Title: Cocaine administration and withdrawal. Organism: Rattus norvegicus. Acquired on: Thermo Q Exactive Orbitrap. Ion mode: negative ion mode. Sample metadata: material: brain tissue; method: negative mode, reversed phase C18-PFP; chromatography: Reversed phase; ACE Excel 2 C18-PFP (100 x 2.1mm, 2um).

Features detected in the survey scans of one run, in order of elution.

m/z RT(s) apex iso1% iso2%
900.0 349 5.9e3 - -
846.4 349 5.4e3 - -
686.4 349 1.8e4 61 -
803.7 349 1.6e4 - -
734.5 349 1.6e4 - -
882.5 349 1.5e4 - -
635.2 349 1.4e4 - -
699.5 349 1.3e4 - -
782.5 349 8.5e3 - -
863.8 349 6.5e3 - -
151.1 349 5.6e3 - -
789.6 349 2.7e4 - -
668.9 349 1.5e4 - -
658.2 349 1.1e4 - -
891.3 349 9.1e3 - -
383.2 349 6.6e3 - -
364.5 349 6.3e3 - -
857.5 350 2.2e4 77 -
917.3 350 1.8e4 - -
480.4 350 1.0e4 - -
534.6 350 8.7e3 - -
393.5 350 8.6e3 - -
864.8 350 6.5e3 - -
291.3 350 3.6e4 23 -
757.0 350 2.7e4 54 -
883.3 350 2.3e4 - -
774.6 350 2.1e4 - -
953.7 350 1.8e4 54 -
393.8 350 1.6e4 - -
879.6 350 1.5e4 - -
681.2 350 1.4e4 - -
802.7 350 1.2e4 - -
843.8 350 1.2e4 - -
801.8 350 1.1e4 - -
384.1 350 1.0e4 - -
257.3 350 6.3e3 - -
587.7 350 5.3e3 - -
790.6 351 2.3e4 - -
685.6 351 2.0e4 - -
382.7 351 2.0e4 - -
316.2 351 1.7e4 - -
129.0 351 1.3e4 - -
816.6 351 1.3e4 - -
770.9 351 1.2e4 - -
397.4 351 1.0e4 - -
353.3 351 1.0e4 - -
273.3 351 1.0e4 - -
570.1 351 9.4e3 - -
443.4 351 8.7e3 - -
414.8 351 8.5e3 - -
583.9 351 8.3e3 - -
441.3 351 7.8e3 - -
358.2 351 7.7e3 - -
179.1 351 5.6e3 - -
936.9 351 5.2e3 - -
701.4 351 2.0e4 - -
617.0 351 8.1e3 - -
569.7 351 7.9e3 - -
839.2 351 7.7e3 - -
788.4 351 7.6e3 - -
556.3 351 7.0e3 - -
665.4 351 6.3e3 - -
656.0 351 6.3e3 - -
469.4 351 6.1e3 - -
783.5 351 5.7e3 - -
314.2 352 3.1e4 - -
173.0 352 1.1e4 - -
880.4 352 9.7e3 - -
776.7 352 8.7e3 - -
747.6 352 6.7e3 - -
831.0 352 2.4e4 - -
686.8 352 2.0e4 - -
341.3 352 1.4e4 24 -
609.9 352 9.3e3 - -
939.2 352 8.7e3 - -
611.1 352 8.1e3 - -
507.6 352 7.7e3 - -
606.0 352 7.2e3 - -
355.2 352 7.1e3 - -
756.3 352 6.1e3 - -
638.0 352 6.0e3 - -
791.8 352 1.1e4 - -
958.3 352 9.0e3 - -
474.5 352 8.1e3 - -
889.8 352 7.8e3 - -
915.8 352 7.7e3 - -
197.1 352 6.2e3 - -
553.4 352 5.9e3 - -
670.9 352 5.9e3 - -
515.3 352 5.6e3 - -
917.8 353 2.7e4 - -
877.8 353 2.3e4 - -
842.3 353 2.2e4 - -
787.5 353 1.4e4 45 -
735.3 353 1.0e4 - -
143.1 353 9.1e3 - -
966.2 353 7.4e3 - -
786.6 353 1.5e4 - -
199.2 353 1.2e4 - -
678.6 353 6.5e3 - -
806.3 354 1.1e4 - -
669.4 354 1.0e4 - -
467.5 354 6.2e3 - -
846.0 354 6.1e3 - -
902.9 354 2.9e4 - -
905.8 354 2.7e4 27 -
925.4 354 1.9e4 - -
633.7 354 1.6e4 - -
683.1 354 1.1e4 - -
594.7 354 7.8e3 - -
548.6 354 6.3e3 - -
323.2 354 6.0e3 - -
159.1 354 5.7e3 - -
201.1 354 5.5e3 - -
634.2 355 2.9e4 - -
334.4 355 1.8e4 - -
730.9 355 1.2e4 - -
683.7 355 9.9e3 - -
622.8 355 8.4e3 - -
931.0 355 7.7e3 - -
462.5 355 7.4e3 - -
893.2 355 7.0e3 - -
387.3 355 6.5e3 - -
894.7 355 6.3e3 - -
631.6 355 3.0e4 - -
609.2 355 2.5e4 - -
662.0 355 2.4e4 - -
680.9 355 2.3e4 - -
595.6 355 2.0e4 - -
656.5 355 1.9e4 - -
664.0 355 1.4e4 - -
890.9 355 1.3e4 - -
655.5 355 1.1e4 - -
695.2 355 1.1e4 - -
393.1 355 1.1e4 - -
700.0 355 1.1e4 - -
687.9 355 1.1e4 - -
702.5 355 1.0e4 - -
600.8 355 9.6e3 - -
620.4 355 7.5e3 - -
953.2 355 7.4e3 - -
438.4 355 7.4e3 - -
955.4 355 6.9e3 - -
493.7 355 6.9e3 - -
640.9 355 6.4e3 - -
763.7 355 6.3e3 61 -
337.4 355 2.9e4 25 -
368.3 355 2.5e4 - -
863.2 355 2.1e4 - -
582.1 355 2.0e4 - -
596.4 355 2.0e4 - -
369.4 355 1.4e4 - -
669.0 355 1.4e4 - -
355.9 355 1.3e4 - -
275.3 355 1.1e4 - -
729.6 355 1.0e4 - -
466.4 355 9.2e3 - -
918.5 355 8.2e3 - -
677.7 355 7.6e3 - -
378.2 355 6.5e3 - -
969.0 355 6.5e3 - -
487.6 355 5.3e3 - -
632.8 356 2.0e4 - -
399.3 356 1.5e4 - -
519.5 356 1.2e4 - -
654.6 356 1.1e4 - -
650.7 356 9.6e3 - -
882.3 356 8.8e3 - -
581.8 356 8.8e3 - -
880.0 356 8.3e3 - -
642.5 356 7.6e3 - -
772.9 356 6.6e3 - -
464.5 356 5.5e3 - -
845.3 356 5.4e3 - -
659.5 356 3.5e4 - -
744.6 356 2.2e4 - -
409.3 356 2.2e4 - -
475.5 356 1.5e4 - -
593.0 356 1.3e4 - -
627.4 356 1.3e4 - -
602.5 356 9.2e3 - -
906.4 356 9.0e3 - -
397.7 356 9.0e3 - -
703.7 356 8.4e3 - -
798.6 356 8.0e3 - -
979.7 356 7.5e3 - -
270.2 356 5.6e3 - -
439.5 356 5.6e3 - -
359.4 357 2.8e4 - -
382.2 357 2.3e4 - -
556.3 357 1.9e4 26 -
570.0 357 1.6e4 49 -
732.6 357 1.5e4 - -
309.4 357 1.4e4 - -
419.5 357 1.1e4 - -
550.6 357 1.1e4 - -
700.6 357 9.7e3 - -
892.4 357 9.4e3 - -
920.1 357 8.4e3 - -
933.0 357 6.8e3 - -
451.5 357 6.5e3 - -
228.3 357 5.4e3 - -
500.1 357 5.3e3 - -
771.3 357 1.7e4 - -
802.0 357 1.7e4 - -
293.2 357 1.2e4 - -
844.3 357 1.1e4 - -
954.3 357 9.3e3 - -
591.1 357 8.3e3 - -
838.6 357 7.9e3 - -
916.4 357 7.3e3 - -
576.5 357 6.8e3 - -
425.4 357 6.3e3 - -
221.2 357 6.1e3 - -
671.4 357 6.0e3 - -
352.8 357 2.2e4 - -
601.4 357 1.8e4 - -
675.6 357 1.5e4 - -
857.7 357 1.5e4 - -
512.4 357 1.5e4 - -
840.5 357 1.2e4 - -
878.4 357 1.1e4 - -
771.7 357 8.5e3 - -
530.9 357 6.6e3 - -
242.2 357 6.2e3 - -
703.2 357 5.4e3 - -
664.9 357 5.3e3 - -
464.8 357 5.3e3 - -
634.2 358 2.9e4 - -
404.5 358 2.2e4 - -
656.3 358 1.4e4 - -
538.6 358 1.4e4 50 -
590.6 358 1.1e4 - -
792.4 358 1.0e4 - -
685.2 358 1.0e4 - -
328.8 358 1.0e4 - -
684.1 358 1.0e4 - -
239.2 358 8.9e3 - -
695.7 358 8.7e3 - -
523.4 358 8.2e3 - -
639.2 358 8.2e3 - -
551.6 358 7.7e3 - -
587.5 358 7.6e3 - -
389.2 358 7.3e3 - -
715.4 358 6.4e3 - -
251.3 358 5.8e3 - -
138.1 358 5.5e3 - -
361.3 358 5.4e3 - -
606.7 358 3.1e4 - -
541.7 358 2.6e4 37 -
398.7 358 2.3e4 - -
651.1 358 1.8e4 - -
681.5 358 1.4e4 - -
581.0 358 9.4e3 - -
641.2 358 8.8e3 - -
843.8 358 7.7e3 - -
679.5 358 7.4e3 - -
613.4 358 5.2e3 - -
447.5 359 3.5e4 31 -
761.6 359 2.6e4 - -
518.5 359 2.5e4 - -
876.7 359 2.4e4 - -
630.8 359 2.4e4 - -
731.7 359 2.2e4 - -
339.4 359 1.5e4 - -
619.2 359 1.5e4 - -
859.5 359 1.3e4 - -
605.2 359 1.1e4 - -
611.1 359 9.2e3 - -
676.8 359 9.1e3 - -
625.9 359 7.7e3 - -
496.4 359 7.4e3 - -
534.6 359 7.0e3 - -
340.6 359 6.7e3 - -
111.0 359 5.4e3 - -
513.3 359 5.2e3 - -
609.0 359 2.9e4 46 -
637.1 359 2.2e4 - -
656.9 359 2.0e4 - -
563.6 359 2.0e4 - -
878.9 359 1.7e4 - -
410.4 359 1.4e4 - -
354.6 359 1.3e4 - -
85.0 359 1.3e4 - -
394.3 359 1.1e4 - -
336.4 359 1.1e4 - -
826.3 359 1.1e4 - -
406.3 359 1.0e4 - -
695.2 359 9.3e3 - -
756.2 359 8.4e3 - -
704.8 359 8.2e3 - -
617.7 359 7.5e3 - -
683.2 359 6.8e3 - -
506.6 359 6.5e3 - -
734.6 359 6.4e3 - -
355.4 359 3.4e4 27 -
660.8 359 3.3e4 - -
564.6 359 2.7e4 - -
227.2 359 2.5e4 - -
608.1 359 2.4e4 - -
791.4 359 2.0e4 - -
405.4 359 1.8e4 - -
375.4 359 1.6e4 - -
591.7 359 1.2e4 - -
524.8 359 8.3e3 - -
726.3 359 7.9e3 - -
273.3 359 7.6e3 - -
477.5 359 7.2e3 - -
574.6 359 5.7e3 - -
920.8 359 5.7e3 71 -
223.1 359 5.6e3 - -
226.3 359 5.5e3 - -
419.8 360 2.7e4 - -
376.3 360 2.3e4 - -
592.6 360 1.4e4 - -
423.4 360 1.2e4 - -
720.6 360 1.2e4 - -
849.6 360 1.1e4 56 -
775.6 360 9.9e3 - -
335.4 360 9.0e3 - -
407.5 360 7.9e3 - -
713.4 360 7.2e3 - -
456.3 360 6.3e3 - -
261.3 360 6.1e3 - -
350.6 360 5.8e3 - -
909.1 360 5.7e3 - -
312.3 360 5.2e3 - -
745.6 360 1.3e4 - -
917.1 360 1.2e4 - -
348.5 360 8.2e3 - -
566.7 360 8.0e3 - -
677.8 360 7.5e3 - -
990.0 360 6.3e3 - -
313.3 361 1.2e4 - -
839.6 361 1.2e4 - -
652.2 361 1.2e4 66 -
901.9 361 1.2e4 - -
478.4 361 1.1e4 - -
633.2 361 1.0e4 - -
931.9 361 9.1e3 - -
664.5 361 7.7e3 - -
363.4 361 7.7e3 - -
271.3 361 5.4e3 - -
452.3 361 2.0e4 - -
241.3 361 1.7e4 - -
594.7 361 1.4e4 - -
429.4 361 9.8e3 - -
411.3 361 9.5e3 41 -
589.8 361 9.4e3 - -
598.3 361 8.3e3 - -
892.6 361 7.4e3 - -
554.7 361 6.9e3 - -
623.8 361 5.2e3 - -
877.8 362 2.5e4 - -
905.9 362 2.4e4 - -
659.3 362 1.8e4 - -
632.2 362 1.2e4 - -
225.2 362 1.2e4 - -
249.3 362 9.3e3 - -
648.7 362 9.3e3 - -
894.0 362 8.9e3 - -
678.6 362 7.3e3 - -
799.7 362 6.8e3 - -
787.5 362 6.3e3 - -
603.5 362 5.9e3 - -
457.4 362 5.4e3 - -
573.2 362 5.4e3 - -
795.4 362 3.5e4 - -
231.3 362 1.4e4 - -
373.4 362 1.4e4 - -
498.4 362 1.2e4 - -
628.6 362 8.7e3 - -
792.8 362 8.7e3 - -
705.5 362 8.1e3 - -
907.7 362 7.5e3 - -
929.2 362 6.9e3 65 -
523.7 362 6.7e3 - -
366.4 362 5.8e3 - -
939.8 362 5.3e3 - -
183.1 362 5.3e3 - -
843.7 362 1.8e4 - -
370.9 362 1.6e4 25 -
762.6 362 1.4e4 - -
898.3 362 1.2e4 - -
609.8 362 1.0e4 - -
372.7 362 9.1e3 - -
435.4 362 8.9e3 - -
670.7 362 7.2e3 - -
710.7 362 6.7e3 - -
549.8 362 6.5e3 - -
611.0 362 6.5e3 - -
622.9 362 6.0e3 - -
525.6 362 5.5e3 - -
553.5 362 5.4e3 - -
801.7 362 5.4e3 - -
667.5 363 1.3e4 - -
633.7 363 1.0e4 - -
802.7 363 9.6e3 - -
322.4 363 8.7e3 - -
461.5 363 7.1e3 - -
